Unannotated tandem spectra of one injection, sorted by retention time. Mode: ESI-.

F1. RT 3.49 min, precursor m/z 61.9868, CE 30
| m/z | I (%) |
| :--- | :--- |
| 61.987 | 100 |

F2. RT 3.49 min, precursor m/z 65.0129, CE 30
| m/z | I (%) |
| :--- | :--- |
| 64.005 | 1 |
| 65.013 | 100 |

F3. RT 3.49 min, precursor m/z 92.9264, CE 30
| m/z | I (%) |
| :--- | :--- |
| 62.082 | 10 |
| 65.013 | 11 |
| 92.926 | 100 |

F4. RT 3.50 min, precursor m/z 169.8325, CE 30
| m/z | I (%) |
| :--- | :--- |
| 132.866 | 32 |
| 134.864 | 100 |
| 169.833 | 26 |

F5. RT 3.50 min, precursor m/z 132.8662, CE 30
| m/z | I (%) |
| :--- | :--- |
| 84.065 | 2 |
| 86.862 | 2 |
| 132.866 | 100 |

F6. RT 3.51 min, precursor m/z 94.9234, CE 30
| m/z | I (%) |
| :--- | :--- |
| 52.467 | 23 |
| 76.968 | 38 |
| 87.791 | 18 |
| 94.924 | 100 |

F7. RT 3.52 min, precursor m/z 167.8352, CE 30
| m/z | I (%) |
| :--- | :--- |
| 132.866 | 100 |
| 167.835 | 22 |

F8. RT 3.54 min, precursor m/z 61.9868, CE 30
| m/z | I (%) |
| :--- | :--- |
| 61.987 | 100 |

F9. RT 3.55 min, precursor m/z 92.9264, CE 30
| m/z | I (%) |
| :--- | :--- |
| 50.026 | 14 |
| 52.296 | 14 |
| 53.219 | 14 |
| 64.482 | 13 |
| 66.324 | 13 |
| 87.391 | 14 |
| 92.926 | 100 |

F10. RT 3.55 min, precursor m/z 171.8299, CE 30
| m/z | I (%) |
| :--- | :--- |
| 134.864 | 100 |
| 136.861 | 100 |
| 171.830 | 40 |

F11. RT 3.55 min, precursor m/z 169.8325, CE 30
| m/z | I (%) |
| :--- | :--- |
| 132.866 | 27 |
| 134.864 | 100 |
| 169.833 | 28 |

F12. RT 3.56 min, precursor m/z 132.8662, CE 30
| m/z | I (%) |
| :--- | :--- |
| 50.010 | 1 |
| 130.583 | 2 |
| 132.866 | 100 |

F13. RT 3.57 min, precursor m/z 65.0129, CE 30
| m/z | I (%) |
| :--- | :--- |
| 50.128 | 1 |
| 65.013 | 100 |

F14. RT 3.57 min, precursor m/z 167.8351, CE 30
| m/z | I (%) |
| :--- | :--- |
| 132.866 | 100 |
| 167.835 | 24 |

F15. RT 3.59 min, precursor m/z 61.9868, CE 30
| m/z | I (%) |
| :--- | :--- |
| 61.987 | 100 |

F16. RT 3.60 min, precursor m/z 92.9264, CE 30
| m/z | I (%) |
| :--- | :--- |
| 69.197 | 15 |
| 69.812 | 13 |
| 73.187 | 15 |
| 92.926 | 100 |

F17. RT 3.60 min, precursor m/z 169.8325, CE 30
| m/z | I (%) |
| :--- | :--- |
| 132.866 | 32 |
| 134.864 | 100 |
| 169.833 | 28 |

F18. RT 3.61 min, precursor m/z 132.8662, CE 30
| m/z | I (%) |
| :--- | :--- |
| 52.966 | 2 |
| 76.476 | 2 |
| 90.108 | 2 |
| 100.249 | 1 |
| 111.302 | 2 |
| 123.298 | 2 |
| 132.866 | 100 |

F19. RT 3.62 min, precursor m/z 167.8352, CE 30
| m/z | I (%) |
| :--- | :--- |
| 132.866 | 100 |
| 167.835 | 21 |

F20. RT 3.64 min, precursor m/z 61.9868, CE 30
| m/z | I (%) |
| :--- | :--- |
| 61.987 | 100 |

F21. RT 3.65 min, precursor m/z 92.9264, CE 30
| m/z | I (%) |
| :--- | :--- |
| 52.350 | 13 |
| 60.995 | 13 |
| 92.926 | 100 |

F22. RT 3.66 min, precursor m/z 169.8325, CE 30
| m/z | I (%) |
| :--- | :--- |
| 132.866 | 31 |
| 134.864 | 100 |
| 169.833 | 28 |

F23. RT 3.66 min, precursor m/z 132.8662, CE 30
| m/z | I (%) |
| :--- | :--- |
| 52.403 | 2 |
| 52.929 | 2 |
| 132.866 | 100 |

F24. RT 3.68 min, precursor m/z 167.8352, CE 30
| m/z | I (%) |
| :--- | :--- |
| 132.866 | 100 |
| 167.835 | 20 |

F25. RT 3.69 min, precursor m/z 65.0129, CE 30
| m/z | I (%) |
| :--- | :--- |
| 64.005 | 2 |
| 65.013 | 100 |

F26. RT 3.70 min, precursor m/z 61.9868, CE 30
| m/z | I (%) |
| :--- | :--- |
| 61.987 | 100 |

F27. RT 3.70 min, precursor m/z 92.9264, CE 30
| m/z | I (%) |
| :--- | :--- |
| 92.926 | 100 |
| 93.008 | 20 |

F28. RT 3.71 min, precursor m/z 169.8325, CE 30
| m/z | I (%) |
| :--- | :--- |
| 132.866 | 34 |
| 134.864 | 100 |
| 169.833 | 29 |

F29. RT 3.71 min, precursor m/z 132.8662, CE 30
| m/z | I (%) |
| :--- | :--- |
| 51.933 | 2 |
| 56.554 | 2 |
| 60.130 | 2 |
| 72.826 | 2 |
| 112.962 | 2 |
| 132.866 | 100 |

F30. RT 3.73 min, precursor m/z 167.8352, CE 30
| m/z | I (%) |
| :--- | :--- |
| 132.866 | 100 |
| 167.835 | 19 |

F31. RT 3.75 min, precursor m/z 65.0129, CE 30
| m/z | I (%) |
| :--- | :--- |
| 53.427 | 1 |
| 55.541 | 1 |
| 58.160 | 1 |
| 63.052 | 1 |
| 65.013 | 100 |

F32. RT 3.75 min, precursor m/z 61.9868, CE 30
| m/z | I (%) |
| :--- | :--- |
| 61.987 | 100 |

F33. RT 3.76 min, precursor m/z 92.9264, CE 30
| m/z | I (%) |
| :--- | :--- |
| 63.580 | 13 |
| 92.926 | 100 |

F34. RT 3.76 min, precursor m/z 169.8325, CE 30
| m/z | I (%) |
| :--- | :--- |
| 132.866 | 32 |
| 134.864 | 100 |
| 169.833 | 23 |

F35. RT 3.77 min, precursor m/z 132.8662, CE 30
| m/z | I (%) |
| :--- | :--- |
| 90.798 | 2 |
| 91.516 | 2 |
| 95.313 | 2 |
| 110.484 | 2 |
| 132.866 | 100 |

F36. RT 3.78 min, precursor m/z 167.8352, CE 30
| m/z | I (%) |
| :--- | :--- |
| 132.866 | 100 |
| 167.835 | 21 |

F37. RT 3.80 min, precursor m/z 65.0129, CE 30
| m/z | I (%) |
| :--- | :--- |
| 62.419 | 1 |
| 65.013 | 100 |

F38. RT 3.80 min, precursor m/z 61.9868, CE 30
| m/z | I (%) |
| :--- | :--- |
| 61.987 | 100 |

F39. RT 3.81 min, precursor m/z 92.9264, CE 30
| m/z | I (%) |
| :--- | :--- |
| 66.101 | 12 |
| 92.926 | 100 |

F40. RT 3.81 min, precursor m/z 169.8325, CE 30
| m/z | I (%) |
| :--- | :--- |
| 132.866 | 30 |
| 134.864 | 100 |
| 169.832 | 31 |

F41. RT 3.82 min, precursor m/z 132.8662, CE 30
| m/z | I (%) |
| :--- | :--- |
| 67.831 | 2 |
| 132.866 | 100 |

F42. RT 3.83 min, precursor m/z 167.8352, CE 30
| m/z | I (%) |
| :--- | :--- |
| 132.866 | 100 |
| 167.835 | 22 |

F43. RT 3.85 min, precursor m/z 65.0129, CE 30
| m/z | I (%) |
| :--- | :--- |
| 60.466 | 1 |
| 65.013 | 100 |

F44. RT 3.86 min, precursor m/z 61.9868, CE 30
| m/z | I (%) |
| :--- | :--- |
| 61.987 | 100 |

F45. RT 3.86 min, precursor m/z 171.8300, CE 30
| m/z | I (%) |
| :--- | :--- |
| 134.864 | 91 |
| 136.861 | 100 |
| 171.830 | 41 |

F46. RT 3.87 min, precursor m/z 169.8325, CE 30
| m/z | I (%) |
| :--- | :--- |
| 132.866 | 34 |
| 134.864 | 100 |
| 169.833 | 27 |

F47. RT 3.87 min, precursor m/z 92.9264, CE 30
| m/z | I (%) |
| :--- | :--- |
| 53.947 | 11 |
| 76.109 | 12 |
| 82.016 | 12 |
| 92.926 | 100 |

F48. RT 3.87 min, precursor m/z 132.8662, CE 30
| m/z | I (%) |
| :--- | :--- |
| 53.488 | 2 |
| 57.510 | 2 |
| 67.938 | 2 |
| 74.554 | 2 |
| 100.203 | 2 |
| 132.866 | 100 |

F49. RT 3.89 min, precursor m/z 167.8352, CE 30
| m/z | I (%) |
| :--- | :--- |
| 132.866 | 100 |
| 167.835 | 21 |

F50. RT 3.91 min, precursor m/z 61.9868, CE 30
| m/z | I (%) |
| :--- | :--- |
| 61.987 | 100 |

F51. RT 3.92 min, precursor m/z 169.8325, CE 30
| m/z | I (%) |
| :--- | :--- |
| 132.866 | 34 |
| 134.864 | 100 |
| 169.833 | 28 |

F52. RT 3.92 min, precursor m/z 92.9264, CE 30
| m/z | I (%) |
| :--- | :--- |
| 61.893 | 12 |
| 68.331 | 14 |
| 92.926 | 100 |

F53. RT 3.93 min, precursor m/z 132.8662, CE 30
| m/z | I (%) |
| :--- | :--- |
| 67.685 | 2 |
| 70.590 | 2 |
| 80.706 | 2 |
| 94.373 | 2 |
| 98.023 | 2 |
| 132.866 | 100 |

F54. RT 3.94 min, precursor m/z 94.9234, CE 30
| m/z | I (%) |
| :--- | :--- |
| 76.969 | 57 |
| 84.104 | 14 |
| 94.923 | 100 |

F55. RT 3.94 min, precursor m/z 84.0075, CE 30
| m/z | I (%) |
| :--- | :--- |
| 67.050 | 100 |

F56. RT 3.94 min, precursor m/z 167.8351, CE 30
| m/z | I (%) |
| :--- | :--- |
| 132.866 | 100 |
| 167.835 | 22 |

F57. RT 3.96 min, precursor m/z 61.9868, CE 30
| m/z | I (%) |
| :--- | :--- |
| 61.987 | 100 |

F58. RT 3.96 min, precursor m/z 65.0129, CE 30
| m/z | I (%) |
| :--- | :--- |
| 55.457 | 1 |
| 55.854 | 1 |
| 58.694 | 1 |
| 65.013 | 100 |

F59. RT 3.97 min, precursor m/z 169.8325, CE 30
| m/z | I (%) |
| :--- | :--- |
| 132.866 | 32 |
| 134.864 | 100 |
| 169.833 | 28 |

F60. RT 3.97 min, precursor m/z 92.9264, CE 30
| m/z | I (%) |
| :--- | :--- |
| 62.390 | 10 |
| 65.013 | 13 |
| 73.111 | 11 |
| 92.926 | 100 |

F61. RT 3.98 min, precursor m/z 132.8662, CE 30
| m/z | I (%) |
| :--- | :--- |
| 55.686 | 1 |
| 82.568 | 2 |
| 82.724 | 2 |
| 93.824 | 1 |
| 107.490 | 2 |
| 132.866 | 100 |

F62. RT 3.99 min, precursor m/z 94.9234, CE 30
| m/z | I (%) |
| :--- | :--- |
| 76.968 | 19 |
| 78.950 | 16 |
| 94.923 | 100 |

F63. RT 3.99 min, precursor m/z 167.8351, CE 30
| m/z | I (%) |
| :--- | :--- |
| 132.866 | 100 |
| 167.835 | 19 |

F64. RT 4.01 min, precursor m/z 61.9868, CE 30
| m/z | I (%) |
| :--- | :--- |
| 61.987 | 100 |

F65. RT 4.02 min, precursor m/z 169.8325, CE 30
| m/z | I (%) |
| :--- | :--- |
| 132.866 | 32 |
| 134.864 | 100 |
| 169.833 | 27 |

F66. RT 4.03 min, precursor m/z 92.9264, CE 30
| m/z | I (%) |
| :--- | :--- |
| 55.923 | 10 |
| 78.176 | 10 |
| 80.347 | 11 |
| 83.407 | 11 |
| 92.926 | 100 |

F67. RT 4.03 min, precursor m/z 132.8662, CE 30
| m/z | I (%) |
| :--- | :--- |
| 76.619 | 2 |
| 83.482 | 2 |
| 132.866 | 100 |

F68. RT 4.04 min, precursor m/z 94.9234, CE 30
| m/z | I (%) |
| :--- | :--- |
| 54.334 | 12 |
| 58.443 | 12 |
| 76.968 | 25 |
| 94.923 | 100 |

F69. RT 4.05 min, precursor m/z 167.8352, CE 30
| m/z | I (%) |
| :--- | :--- |
| 132.866 | 100 |
| 167.835 | 20 |

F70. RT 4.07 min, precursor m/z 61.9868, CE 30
| m/z | I (%) |
| :--- | :--- |
| 61.987 | 100 |

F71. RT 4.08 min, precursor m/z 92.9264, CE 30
| m/z | I (%) |
| :--- | :--- |
| 56.523 | 10 |
| 57.113 | 11 |
| 63.529 | 9 |
| 76.161 | 10 |
| 78.366 | 10 |
| 79.718 | 9 |
| 92.927 | 100 |

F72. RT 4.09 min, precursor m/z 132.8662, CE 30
| m/z | I (%) |
| :--- | :--- |
| 56.165 | 1 |
| 74.064 | 1 |
| 75.608 | 1 |
| 81.587 | 2 |
| 116.355 | 1 |
| 120.295 | 2 |
| 132.866 | 100 |

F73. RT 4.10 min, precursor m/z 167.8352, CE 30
| m/z | I (%) |
| :--- | :--- |
| 132.866 | 100 |
| 167.835 | 17 |

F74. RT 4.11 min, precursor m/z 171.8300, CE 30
| m/z | I (%) |
| :--- | :--- |
| 134.864 | 92 |
| 136.861 | 100 |
| 171.830 | 38 |

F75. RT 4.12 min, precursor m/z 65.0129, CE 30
| m/z | I (%) |
| :--- | :--- |
| 52.870 | 1 |
| 53.466 | 1 |
| 54.738 | 1 |
| 62.565 | 1 |
| 65.013 | 100 |

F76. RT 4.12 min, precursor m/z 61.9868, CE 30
| m/z | I (%) |
| :--- | :--- |
| 61.987 | 100 |

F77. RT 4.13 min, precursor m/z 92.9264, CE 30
| m/z | I (%) |
| :--- | :--- |
| 73.492 | 12 |
| 92.926 | 100 |

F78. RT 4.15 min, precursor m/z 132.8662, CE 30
| m/z | I (%) |
| :--- | :--- |
| 79.480 | 1 |
| 132.866 | 100 |

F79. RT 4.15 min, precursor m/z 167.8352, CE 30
| m/z | I (%) |
| :--- | :--- |
| 132.866 | 100 |
| 167.835 | 19 |

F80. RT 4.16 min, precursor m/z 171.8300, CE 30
| m/z | I (%) |
| :--- | :--- |
| 134.864 | 92 |
| 136.861 | 100 |
| 171.830 | 39 |

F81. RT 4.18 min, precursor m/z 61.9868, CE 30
| m/z | I (%) |
| :--- | :--- |
| 61.987 | 100 |

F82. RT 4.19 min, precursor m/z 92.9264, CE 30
| m/z | I (%) |
| :--- | :--- |
| 51.077 | 11 |
| 53.939 | 12 |
| 72.027 | 13 |
| 92.926 | 100 |

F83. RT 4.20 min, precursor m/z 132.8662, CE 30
| m/z | I (%) |
| :--- | :--- |
| 58.904 | 1 |
| 68.043 | 1 |
| 112.184 | 1 |
| 130.357 | 1 |
| 132.866 | 100 |

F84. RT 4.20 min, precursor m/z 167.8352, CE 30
| m/z | I (%) |
| :--- | :--- |
| 132.866 | 100 |
| 167.835 | 22 |

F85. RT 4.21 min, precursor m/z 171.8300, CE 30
| m/z | I (%) |
| :--- | :--- |
| 134.864 | 96 |
| 136.861 | 100 |
| 171.830 | 41 |

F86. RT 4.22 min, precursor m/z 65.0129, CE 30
| m/z | I (%) |
| :--- | :--- |
| 64.005 | 2 |
| 64.944 | 1 |
| 65.013 | 100 |

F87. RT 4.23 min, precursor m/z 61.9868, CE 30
| m/z | I (%) |
| :--- | :--- |
| 61.987 | 100 |

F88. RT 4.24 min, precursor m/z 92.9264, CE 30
| m/z | I (%) |
| :--- | :--- |
| 62.916 | 9 |
| 92.926 | 100 |

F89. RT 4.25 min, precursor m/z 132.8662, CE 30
| m/z | I (%) |
| :--- | :--- |
| 84.973 | 2 |
| 92.107 | 1 |
| 115.920 | 1 |
| 132.866 | 100 |

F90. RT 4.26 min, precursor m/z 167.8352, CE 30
| m/z | I (%) |
| :--- | :--- |
| 132.866 | 100 |
| 167.835 | 21 |

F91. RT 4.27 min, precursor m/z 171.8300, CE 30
| m/z | I (%) |
| :--- | :--- |
| 134.864 | 95 |
| 136.861 | 100 |
| 171.830 | 48 |

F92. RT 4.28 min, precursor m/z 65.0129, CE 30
| m/z | I (%) |
| :--- | :--- |
| 62.231 | 1 |
| 63.496 | 1 |
| 65.013 | 100 |

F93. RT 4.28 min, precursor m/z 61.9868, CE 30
| m/z | I (%) |
| :--- | :--- |
| 61.987 | 100 |

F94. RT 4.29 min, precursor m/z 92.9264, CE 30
| m/z | I (%) |
| :--- | :--- |
| 64.724 | 11 |
| 72.564 | 11 |
| 92.926 | 100 |

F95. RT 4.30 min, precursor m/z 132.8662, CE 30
| m/z | I (%) |
| :--- | :--- |
| 52.876 | 1 |
| 75.194 | 1 |
| 129.231 | 1 |
| 132.866 | 100 |

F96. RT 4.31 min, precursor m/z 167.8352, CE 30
| m/z | I (%) |
| :--- | :--- |
| 132.866 | 100 |
| 167.835 | 23 |

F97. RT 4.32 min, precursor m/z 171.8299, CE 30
| m/z | I (%) |
| :--- | :--- |
| 134.864 | 97 |
| 136.861 | 100 |
| 171.830 | 39 |

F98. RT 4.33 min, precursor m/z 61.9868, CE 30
| m/z | I (%) |
| :--- | :--- |
| 61.987 | 100 |

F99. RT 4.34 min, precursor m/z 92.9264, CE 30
| m/z | I (%) |
| :--- | :--- |
| 51.292 | 15 |
| 53.589 | 13 |
| 82.823 | 12 |
| 92.926 | 100 |

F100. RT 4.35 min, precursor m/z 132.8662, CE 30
| m/z | I (%) |
| :--- | :--- |
| 89.427 | 1 |
| 132.866 | 100 |

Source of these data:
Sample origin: Homo sapiens
MS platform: Thermo Q Exactive Plus Orbitrap
Material: jejunum lumen supernatant
Method: HILIC, negative mode
Time: time point 19
Run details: factor: Time point 19
Data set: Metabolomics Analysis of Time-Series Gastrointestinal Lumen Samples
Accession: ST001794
